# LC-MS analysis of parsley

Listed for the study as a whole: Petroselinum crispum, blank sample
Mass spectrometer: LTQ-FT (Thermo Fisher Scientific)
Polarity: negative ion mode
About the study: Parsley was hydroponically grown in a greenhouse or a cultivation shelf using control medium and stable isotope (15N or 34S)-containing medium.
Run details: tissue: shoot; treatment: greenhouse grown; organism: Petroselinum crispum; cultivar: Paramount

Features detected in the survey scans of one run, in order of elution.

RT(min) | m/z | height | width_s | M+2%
56.88 | 675.755 | 4.6e4 | 48 | -
56.88 | 1029.231 | 4.2e4 | 21 | -
56.88 | 563.838 | 3.7e4 | 50 | -
56.88 | 1144.291 | 2.9e4 | 15 | -
56.88 | 350.097 | 2.6e4 | 13 | -
56.88 | 482.428 | 2.6e4 | 36 | -
56.88 | 480.496 | 2.4e4 | 51 | -
56.88 | 1308.337 | 2.4e4 | 11 | -
56.88 | 1117.179 | 1.9e4 | 28 | -
56.92 | 1116.199 | 7.0e4 | 22 | -
56.92 | 613.893 | 6.6e4 | 38 | -
56.92 | 836.200 | 5.1e4 | 26 | -
56.92 | 1124.127 | 5.1e4 | 50 | -
56.92 | 1104.984 | 4.9e4 | 26 | -
56.92 | 561.201 | 4.7e4 | 51 | -
56.92 | 111.428 | 4.5e4 | 13 | -
56.92 | 673.227 | 3.8e4 | 48 | -
56.92 | 849.997 | 3.7e4 | 22 | -
56.92 | 1115.366 | 3.5e4 | 25 | -
56.92 | 920.831 | 3.0e4 | 41 | -
56.92 | 482.105 | 2.9e4 | 49 | -
56.92 | 671.971 | 2.7e4 | 45 | -
56.92 | 516.237 | 2.0e4 | 26 | -
56.96 | 517.722 | 6.9e4 | 49 | -
56.96 | 442.005 | 4.0e4 | 45 | -
56.96 | 1127.648 | 4.0e4 | 50 | -
56.96 | 409.264 | 3.9e4 | 48 | -
56.96 | 1004.535 | 3.9e4 | 41 | -
56.96 | 610.573 | 3.8e4 | 49 | -
56.96 | 223.262 | 3.8e4 | 22 | -
56.96 | 1124.560 | 3.6e4 | 20 | -
56.96 | 1125.884 | 3.5e4 | 49 | -
56.96 | 502.281 | 3.3e4 | 17 | -
56.96 | 557.154 | 3.1e4 | 34 | -
56.96 | 557.096 | 3.0e4 | 30 | -
56.96 | 1106.122 | 2.9e4 | 13 | -
56.96 | 1115.119 | 2.9e4 | 25 | -
56.96 | 356.457 | 2.9e4 | 22 | -
56.96 | 483.075 | 2.7e4 | 51 | -
56.96 | 518.468 | 2.6e4 | 49 | -
56.96 | 1115.089 | 2.6e4 | 22 | -
56.96 | 481.782 | 2.1e4 | 26 | -
56.96 | 315.721 | 2.0e4 | 24 | -
56.96 | 564.280 | 1.8e4 | 42 | -
56.96 | 1115.486 | 1.8e4 | 22 | -
56.99 | 581.600 | 8.8e4 | 10 | -
56.99 | 526.209 | 8.0e4 | 13 | -
56.99 | 650.020 | 7.9e4 | 10 | -
56.99 | 614.744 | 7.4e4 | 48 | -
56.99 | 223.061 | 6.6e4 | 25 | -
56.99 | 519.215 | 6.0e4 | 49 | -
56.99 | 480.453 | 5.5e4 | 15 | -
56.99 | 163.040 | 5.3e4 | 23 | -
56.99 | 1120.627 | 5.0e4 | 48 | -
56.99 | 552.519 | 4.6e4 | 8 | -
56.99 | 850.017 | 4.5e4 | 13 | -
56.99 | 1122.374 | 4.5e4 | 48 | -
56.99 | 442.017 | 4.2e4 | 10 | -
56.99 | 581.613 | 3.2e4 | 16 | -
56.99 | 409.276 | 3.0e4 | 17 | -
56.99 | 557.162 | 3.0e4 | 30 | -
56.99 | 526.220 | 2.9e4 | 22 | -
56.99 | 520.717 | 2.8e4 | 48 | -
56.99 | 1343.902 | 2.7e4 | 43 | -
56.99 | 502.289 | 2.6e4 | 15 | -
56.99 | 480.175 | 2.5e4 | 48 | -
56.99 | 450.508 | 2.2e4 | 51 | -
56.99 | 1129.418 | 2.2e4 | 45 | -
56.99 | 1118.884 | 2.1e4 | 34 | -
56.99 | 562.516 | 2.1e4 | 48 | -
56.99 | 334.862 | 2.0e4 | 11 | -
56.99 | 554.838 | 1.9e4 | 30 | -
56.99 | 557.071 | 1.9e4 | 25 | -
56.99 | 480.466 | 1.9e4 | 22 | -
56.99 | 1125.581 | 1.8e4 | 16 | -
56.99 | 557.173 | 1.8e4 | 30 | -
57.02 | 964.835 | 7.1e4 | 48 | -
57.02 | 163.040 | 6.7e4 | 13 | -
57.02 | 613.904 | 6.5e4 | 18 | -
57.02 | 962.256 | 6.3e4 | 49 | -
57.02 | 1115.153 | 6.0e4 | 26 | -
57.02 | 516.978 | 5.6e4 | 51 | -
57.02 | 514.136 | 5.3e4 | 19 | -
57.02 | 677.026 | 5.1e4 | 49 | -
57.02 | 552.504 | 5.0e4 | 51 | -
57.02 | 747.097 | 5.0e4 | 49 | -
57.02 | 560.327 | 5.0e4 | 51 | -
57.02 | 481.138 | 4.5e4 | 48 | -
57.02 | 839.174 | 3.8e4 | 48 | -
57.02 | 847.073 | 3.6e4 | 49 | -
57.02 | 846.077 | 3.5e4 | 49 | -
57.02 | 1115.134 | 3.2e4 | 25 | -
57.02 | 1115.104 | 3.1e4 | 25 | -
57.02 | 502.277 | 2.9e4 | 36 | -
57.02 | 479.855 | 2.7e4 | 51 | -
57.02 | 518.094 | 2.6e4 | 45 | -
57.02 | 1116.381 | 2.6e4 | 20 | -
57.02 | 356.463 | 2.4e4 | 22 | -
57.02 | 751.777 | 2.3e4 | 45 | -
57.02 | 840.154 | 2.3e4 | 48 | -
57.02 | 1115.441 | 2.3e4 | 20 | -
57.02 | 519.590 | 2.3e4 | 50 | -
57.02 | 1113.069 | 2.2e4 | 20 | -
57.02 | 1115.427 | 2.1e4 | 22 | -
57.02 | 560.763 | 2.0e4 | 53 | -
57.05 | 581.589 | 9.6e4 | 20 | -
57.05 | 843.105 | 8.6e4 | 49 | -
57.05 | 836.700 | 7.2e4 | 22 | -
57.05 | 612.652 | 6.6e4 | 49 | -
57.05 | 562.956 | 6.5e4 | 51 | -
57.05 | 750.211 | 6.4e4 | 51 | -
57.05 | 562.077 | 5.2e4 | 49 | -
57.05 | 748.650 | 5.1e4 | 49 | -
57.05 | 552.510 | 4.8e4 | 20 | -
57.05 | 442.010 | 4.4e4 | 20 | -
57.05 | 559.456 | 2.9e4 | 49 | -
57.05 | 674.489 | 2.8e4 | 49 | -
57.05 | 381.045 | 2.6e4 | 20 | -
57.05 | 513.150 | 2.4e4 | 32 | -
57.05 | 334.856 | 2.3e4 | 24 | -
57.05 | 564.722 | 2.3e4 | 49 | -
57.05 | 559.440 | 2.3e4 | 28 | -
57.05 | 557.084 | 2.2e4 | 26 | -
57.05 | 513.120 | 2.1e4 | 15 | -
57.05 | 1115.044 | 2.0e4 | 28 | -
57.09 | 650.005 | 8.9e4 | 43 | -
57.09 | 736.668 | 6.3e4 | 34 | -
57.09 | 967.428 | 5.8e4 | 51 | -
57.09 | 111.428 | 5.2e4 | 17 | -
57.09 | 409.270 | 3.7e4 | 24 | -
57.09 | 1394.262 | 3.6e4 | 20 | -
57.09 | 1354.012 | 3.2e4 | 41 | -
57.09 | 845.085 | 2.9e4 | 48 | -
57.09 | 483.724 | 2.8e4 | 49 | -
57.09 | 1394.230 | 2.4e4 | 15 | -
57.09 | 557.166 | 2.3e4 | 30 | -
57.09 | 1114.969 | 1.9e4 | 22 | -
57.09 | 1115.014 | 1.8e4 | 20 | -
57.09 | 451.072 | 1.8e4 | 13 | -
57.13 | 581.582 | 9.5e4 | 11 | -
57.13 | 1396.847 | 9.4e4 | 15 | -
57.13 | 557.151 | 4.6e4 | 30 | -
57.13 | 518.841 | 3.7e4 | 49 | -
57.13 | 1348.937 | 3.6e4 | 38 | -
57.13 | 966.130 | 2.4e4 | 49 | -
57.13 | 517.350 | 2.2e4 | 49 | -
57.13 | 480.817 | 2.1e4 | 45 | -
57.13 | 557.170 | 2.1e4 | 32 | -
57.13 | 557.088 | 2.0e4 | 28 | -
57.13 | 611.611 | 2.0e4 | 49 | -
57.17 | 581.562 | 8.1e4 | 11 | -
57.17 | 1397.350 | 2.4e4 | 25 | -
57.17 | 334.842 | 2.2e4 | 8 | -
57.17 | 1213.245 | 2.0e4 | 13 | -
57.17 | 558.104 | 1.9e4 | 15 | -
57.21 | 649.977 | 7.5e4 | 11 | -
57.21 | 526.175 | 7.3e4 | 8 | -
57.21 | 613.868 | 5.8e4 | 8 | -
57.21 | 480.422 | 5.1e4 | 13 | -
57.21 | 552.483 | 4.1e4 | 8 | -
57.21 | 441.989 | 3.4e4 | 8 | -
57.21 | 655.107 | 2.9e4 | 13 | -
57.21 | 502.259 | 2.7e4 | 13 | -
57.25 | 581.557 | 5.3e4 | 13 | -
57.25 | 1137.248 | 3.2e4 | 15 | 33
57.25 | 739.210 | 2.7e4 | 26 | -
57.25 | 514.131 | 2.5e4 | 35 | -
57.25 | 1203.320 | 2.1e4 | 11 | -
57.25 | 657.055 | 2.0e4 | 22 | -
57.25 | 789.244 | 1.8e4 | 17 | -
57.28 | 1169.186 | 4.4e4 | 11 | 35
57.28 | 1153.222 | 3.2e4 | 13 | -
57.28 | 1277.323 | 2.6e4 | 11 | -
57.28 | 1187.399 | 2.5e4 | 13 | -
57.28 | 581.572 | 1.8e4 | 8 | -
57.31 | 1207.277 | 2.7e4 | 28 | -
57.31 | 526.190 | 2.6e4 | 11 | -
57.35 | 675.194 | 3.4e4 | 13 | -
57.38 | 581.549 | 2.1e4 | 15 | -
57.38 | 649.964 | 1.9e4 | 10 | -
57.42 | 619.270 | 3.6e4 | 14 | -
57.42 | 1389.375 | 3.1e4 | 16 | 31
57.46 | 787.245 | 7.4e4 | 16 | -
57.50 | 678.307 | 3.1e4 | 14 | -
57.54 | 749.193 | 2.1e4 | 16 | -
57.58 | 979.325 | 4.3e4 | 14 | 20
57.58 | 933.318 | 3.6e4 | 14 | 17
57.62 | 572.135 | 7.8e4 | 17 | -
57.62 | 1189.268 | 5.5e4 | 19 | 25
57.66 | 587.141 | 3.5e4 | 29 | -
57.70 | 605.151 | 4.0e4 | 723 | 6
57.70 | 1247.310 | 1.8e4 | 19 | 23
57.74 | 801.203 | 9.4e4 | 22 | 9
57.78 | 601.157 | 2.5e4 | 15 | -
57.78 | 571.146 | 1.9e4 | 22 | -
57.90 | 731.182 | 3.0e4 | 15 | 7
57.94 | 855.235 | 4.9e4 | 20 | 13
57.98 | 646.280 | 2.2e4 | 13 | -
58.07 | 833.250 | 7.8e4 | 18 | 10
58.20 | 599.251 | 5.9e4 | 15 | 6
58.20 | 861.246 | 2.1e4 | 18 | 13
58.32 | 817.255 | 4.9e4 | 18 | 11
58.45 | 895.302 | 3.6e4 | 15 | 15
58.45 | 831.214 | 2.1e4 | 22 | -
58.45 | 577.287 | 2.0e4 | 17 | -
58.49 | 933.453 | 5.0e4 | 13 | 13
58.53 | 427.140 | 1.8e4 | 20 | -
58.61 | 933.319 | 8.8e4 | 17 | 20
58.61 | 1205.336 | 3.8e4 | 15 | 24
58.61 | 357.192 | 3.0e4 | 17 | -
58.66 | 661.288 | 4.8e4 | 17 | 10
58.70 | 587.141 | 2.1e4 | 20 | -
58.78 | 649.141 | 4.3e4 | 496 | -
58.78 | 679.152 | 2.2e4 | 13 | -
58.82 | 963.329 | 4.8e4 | 15 | 11
58.82 | 857.252 | 4.5e4 | 15 | 14
58.82 | 903.308 | 3.9e4 | 25 | 18
58.82 | 1009.335 | 2.6e4 | 15 | 18
58.98 | 674.275 | 6.8e4 | 15 | 5
58.98 | 949.313 | 2.1e4 | 15 | 19
59.07 | 669.385 | 3.5e4 | 18 | 9
59.07 | 673.308 | 2.9e4 | 18 | 8
59.16 | 557.167 | 1.9e4 | 18 | -
59.24 | 1231.351 | 2.9e4 | 80 | 25
59.24 | 735.193 | 1.8e4 | 18 | -
59.29 | 779.182 | 3.8e4 | 16 | -
59.59 | 763.208 | 3.3e4 | 18 | 11
59.72 | 1174.312 | 5.4e4 | 101 | -
59.72 | 943.267 | 3.9e4 | 34 | 19
59.72 | 1017.440 | 2.0e4 | 13 | 17
59.77 | 937.314 | 2.3e4 | 13 | 12
59.77 | 799.246 | 2.0e4 | 18 | 10
59.81 | 646.280 | 2.7e4 | 13 | -
59.90 | 1087.309 | 3.3e4 | 119 | 22
60.06 | 737.359 | 4.7e4 | 13 | 9
60.06 | 925.480 | 4.2e4 | 15 | 17
60.11 | 765.224 | 2.5e4 | 21 | 10
60.20 | 857.251 | 1.8e4 | 21 | 9
60.37 | 586.151 | 2.2e4 | 29 | -
60.69 | 660.296 | 3.4e4 | 16 | 7
60.87 | 933.318 | 2.4e4 | 16 | 14
60.91 | 564.156 | 2.2e4 | 32 | -
61.14 | 651.135 | 3.3e4 | 16 | 5
61.50 | 933.339 | 4.3e4 | 22 | 15
61.73 | 793.437 | 9.3e4 | 14 | 8
61.73 | 839.442 | 1.8e4 | 16 | 11
61.86 | 855.385 | 9.3e4 | 14 | 9
61.86 | 809.381 | 2.2e4 | 14 | 8
62.27 | 557.260 | 4.7e4 | 16 | 3
62.60 | 1110.516 | 6.2e4 | 14 | 19
62.69 | 242.176 | 2.6e4 | 11 | -
62.78 | 679.151 | 2.0e4 | 16 | 8
63.48 | 269.046 | 7.2e4 | 26 | 1
63.94 | 761.208 | 4.6e4 | 30 | 7
63.99 | 751.260 | 3.2e4 | 25 | 7
64.17 | 910.437 | 2.8e4 | 14 | 11
64.40 | 703.166 | 7.1e4 | 22 | -
64.44 | 1114.536 | 3.2e4 | 14 | 17
64.63 | 617.166 | 2.5e4 | 22 | 6
64.91 | 761.208 | 3.2e4 | 23 | 9
65.15 | 363.181 | 2.6e4 | 14 | -
65.24 | 883.425 | 2.8e4 | 14 | 10
65.29 | 1139.495 | 1.8e4 | 20 | 22
65.34 | 703.166 | 5.3e4 | 25 | 7
65.57 | 647.328 | 6.8e4 | 17 | 5
65.81 | 1114.536 | 2.4e4 | 17 | 18
65.90 | 1025.499 | 3.2e4 | 14 | 14
66.14 | 925.436 | 3.4e4 | 17 | 11
66.28 | 972.473 | 1.9e4 | 26 | 15
66.52 | 1014.483 | 7.4e4 | 26 | 13
66.52 | 859.281 | 3.2e4 | 14 | 14
66.52 | 1032.494 | 2.7e4 | 31 | 15
66.80 | 693.333 | 3.8e4 | 17 | 7
67.04 | 703.166 | 2.1e4 | 17 | 8
67.18 | 926.468 | 3.6e4 | 17 | 10
67.28 | 803.406 | 2.8e4 | 46 | 10
67.33 | 953.431 | 4.6e4 | 17 | 11
67.61 | 883.417 | 3.7e4 | 17 | 13
67.71 | 632.301 | 4.0e4 | 17 | 5
67.75 | 1004.500 | 2.2e4 | 20 | 14
67.85 | 839.436 | 2.8e4 | 14 | 11
69.26 | 695.349 | 3.7e4 | 17 | 6
69.36 | 1030.515 | 2.6e4 | 37 | 15
69.40 | 952.483 | 7.3e4 | 17 | 11
70.06 | 632.301 | 5.5e4 | 18 | 4
70.11 | 613.323 | 2.9e4 | 55 | -
70.36 | 548.243 | 6.3e4 | 18 | 4
70.36 | 1030.515 | 2.2e4 | 35 | 13
70.65 | 952.483 | 5.8e4 | 17 | 13
70.98 | 289.108 | 8.3e4 | 28 | 1
71.64 | 923.312 | 5.7e4 | 20 | 15
71.97 | 423.252 | 2.1e4 | 189 | -
72.10 | 397.135 | 2.2e4 | 19 | -
73.01 | 1014.521 | 1.8e4 | 20 | 13
73.29 | 485.276 | 9.2e4 | 18 | 3
73.33 | 507.297 | 3.9e4 | 18 | -
73.33 | 1017.563 | 2.3e4 | 16 | 17
73.42 | 737.353 | 8.6e4 | 17 | 11
73.50 | 675.359 | 5.5e4 | 20 | 7
73.54 | 650.034 | 2.0e4 | 10 | -
73.54 | 526.221 | 1.9e4 | 10 | -
73.58 | 650.024 | 2.0e4 | 12 | -
73.58 | 526.212 | 1.9e4 | 19 | -
73.62 | 503.150 | 7.8e4 | 24 | 6
73.62 | 581.600 | 2.8e4 | 14 | -
73.62 | 1060.216 | 2.8e4 | 19 | 31
73.62 | 526.205 | 2.6e4 | 21 | -
73.62 | 650.015 | 2.5e4 | 21 | -
73.62 | 480.450 | 2.0e4 | 17 | -
73.62 | 613.908 | 1.9e4 | 12 | -
73.70 | 581.583 | 2.1e4 | 14 | -
73.70 | 526.196 | 2.1e4 | 14 | -
73.70 | 650.003 | 1.9e4 | 14 | -
73.78 | 474.263 | 2.3e4 | 19 | -
74.06 | 236.106 | 5.9e4 | 10 | -
74.18 | 220.147 | 3.7e4 | 15 | -
74.22 | 221.155 | 7.3e4 | 20 | -
74.22 | 609.341 | 2.1e4 | 20 | -
74.26 | 220.147 | 4.1e4 | 12 | -
74.34 | 236.106 | 6.7e4 | 10 | -
74.38 | 779.457 | 3.0e4 | 15 | 12
74.47 | 531.281 | 8.4e4 | 18 | 2
74.51 | 251.072 | 7.9e4 | 30 | -
74.64 | 251.072 | 5.0e4 | 45 | -
75.40 | 562.315 | 5.9e4 | 20 | 4
75.50 | 964.447 | 2.5e4 | 20 | 17
76.14 | 641.354 | 6.2e4 | 55 | 6
76.28 | 251.072 | 1.8e4 | 66 | -
76.84 | 713.259 | 8.5e4 | 17 | 7
77.33 | 505.281 | 8.1e4 | 28 | 4
77.50 | 1467.406 | 2.7e4 | 16 | -
77.88 | 723.380 | 5.9e4 | 20 | 6
77.88 | 677.375 | 2.0e4 | 20 | 7
77.98 | 533.297 | 9.3e4 | 20 | 2
78.34 | 279.233 | 3.2e4 | 22 | -
79.10 | 433.260 | 2.2e4 | 20 | -
79.48 | 397.136 | 2.4e4 | 22 | -
79.57 | 1130.661 | 6.7e4 | 16 | 17
79.66 | 953.563 | 4.6e4 | 16 | 12
79.66 | 279.233 | 2.5e4 | 22 | -
80.03 | 853.421 | 6.5e4 | 20 | 11
80.03 | 483.273 | 3.0e4 | 101 | 2
80.51 | 504.310 | 5.2e4 | 23 | 3
80.93 | 526.316 | 2.0e4 | 23 | 4
81.08 | 513.307 | 7.5e4 | 20 | 3
81.12 | 277.218 | 1.9e4 | 20 | -
81.36 | 653.375 | 8.2e4 | 20 | 4
81.50 | 824.544 | 2.0e4 | 401 | -
81.83 | 452.279 | 2.1e4 | 22 | -
81.92 | 1083.663 | 6.9e4 | 18 | 18
82.32 | 559.312 | 5.6e4 | 21 | 6
82.36 | 709.228 | 8.8e4 | 18 | 9
82.81 | 655.370 | 3.4e4 | 19 | 6
83.07 | 863.494 | 3.1e4 | 20 | 18
83.27 | 371.223 | 2.3e4 | 17 | -
83.27 | 370.215 | 1.8e4 | 25 | -
83.35 | 884.528 | 2.0e4 | 18 | 13
83.52 | 255.233 | 2.5e4 | 16 | -
83.57 | 905.563 | 6.9e4 | 18 | 11
84.74 | 741.406 | 3.3e4 | 20 | 8
84.74 | 695.401 | 2.8e4 | 23 | 8
84.93 | 540.331 | 2.9e4 | 26 | 3
85.53 | 841.495 | 3.8e4 | 27 | 12
85.57 | 795.490 | 2.4e4 | 27 | 11
85.92 | 478.294 | 4.7e4 | 35 | 2
86.02 | 773.432 | 7.1e4 | 26 | 8
86.02 | 695.401 | 3.1e4 | 32 | 8
86.26 | 515.323 | 2.1e4 | 23 | -
86.45 | 681.385 | 5.1e4 | 20 | 6
86.93 | 1035.662 | 7.0e4 | 22 | 14
87.43 | 862.423 | 2.1e4 | 40 | 13
87.81 | 566.346 | 5.7e4 | 26 | 3
88.20 | 739.390 | 1.9e4 | 21 | 8
89.38 | 685.380 | 5.7e4 | 26 | 7
89.62 | 785.432 | 2.4e4 | 70 | 8
89.62 | 459.275 | 2.0e4 | 23 | -
89.72 | 566.346 | 9.0e4 | 41 | 3
90.40 | 537.328 | 1.8e4 | 21 | -
90.45 | 459.275 | 1.9e4 | 26 | -
90.74 | 947.521 | 2.0e4 | 53 | 15
90.79 | 483.273 | 2.2e4 | 162 | -
90.94 | 743.486 | 3.7e4 | 1048 | -
91.33 | 743.422 | 1.9e4 | 36 | 9
92.51 | 711.396 | 3.0e4 | 21 | 8
92.70 | 927.496 | 2.4e4 | 47 | 13
95.33 | 681.413 | 6.0e4 | 37 | -
95.33 | 715.383 | 5.6e4 | 36 | 24
95.33 | 447.224 | 2.7e4 | 34 | -
95.38 | 1405.830 | 2.4e4 | 28 | -
95.85 | 691.406 | 6.4e4 | 23 | 7
95.85 | 727.383 | 1.9e4 | 23 | 27
96.76 | 725.412 | 1.8e4 | 26 | -
97.75 | 845.484 | 5.6e4 | 20 | 12
98.36 | 845.484 | 4.3e4 | 20 | 14
98.41 | 823.485 | 2.2e4 | 23 | 10
99.43 | 821.469 | 3.0e4 | 19 | 11
99.43 | 801.516 | 1.9e4 | 27 | 11
99.52 | 681.422 | 6.4e4 | 36 | 7
99.66 | 727.427 | 4.3e4 | 25 | 8
99.66 | 661.411 | 2.0e4 | 58 | 8
